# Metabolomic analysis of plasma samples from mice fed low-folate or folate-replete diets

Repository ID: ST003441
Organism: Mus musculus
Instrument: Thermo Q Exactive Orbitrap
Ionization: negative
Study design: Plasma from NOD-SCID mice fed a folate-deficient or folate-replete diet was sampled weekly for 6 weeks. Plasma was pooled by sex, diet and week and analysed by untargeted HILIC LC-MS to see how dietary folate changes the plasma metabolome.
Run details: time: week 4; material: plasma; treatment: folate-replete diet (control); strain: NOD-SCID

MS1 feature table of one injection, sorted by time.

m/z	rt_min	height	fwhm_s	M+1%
632.329	2.31	1.1e5	78	-
197.049	2.31	8.9e4	9	-
129.052	2.31	5.8e4	14	-
133.087	2.31	5.3e4	20	-
742.542	2.31	5.2e4	18	-
176.987	2.31	5.2e4	5	-
616.474	2.31	4.1e4	16	-
235.122	2.33	4.9e4	89	-
128.072	2.33	4.9e4	41	-
784.590	2.33	4.7e4	15	-
122.073	2.33	3.7e4	15	-
129.062	2.33	3.4e4	11	-
222.027	2.35	1.3e5	31	-
390.054	2.35	6.1e4	21	-
232.024	2.37	1.3e5	14	-
146.025	2.37	8.4e4	21	-
240.034	2.37	4.1e4	7	-
249.136	2.37	3.7e4	8	-
325.185	2.37	3.6e4	6	-
130.088	2.39	1.3e5	35	-
199.007	2.39	1.2e5	13	-
203.002	2.39	1.0e5	8	-
173.102	2.39	7.4e4	31	-
213.964	2.39	6.6e4	8	-
155.072	2.39	5.2e4	18	-
153.092	2.39	3.4e4	62	-
93.035	2.41	2.3e5	13	-
619.554	2.41	3.6e4	12	-
181.087	2.43	7.6e4	38	-
277.076	2.43	4.9e4	29	-
226.109	2.43	3.7e4	40	-
102.056	2.43	3.6e4	90	-
241.977	2.43	3.6e4	5	-
173.991	2.45	2.1e5	8	-
203.093	2.45	4.1e4	31	-
127.040	2.45	3.8e4	117	-
874.680	2.45	3.4e4	20	-
131.072	2.47	3.9e5	7	-
91.066	2.47	4.5e4	39	-
199.062	2.47	3.5e4	15	-
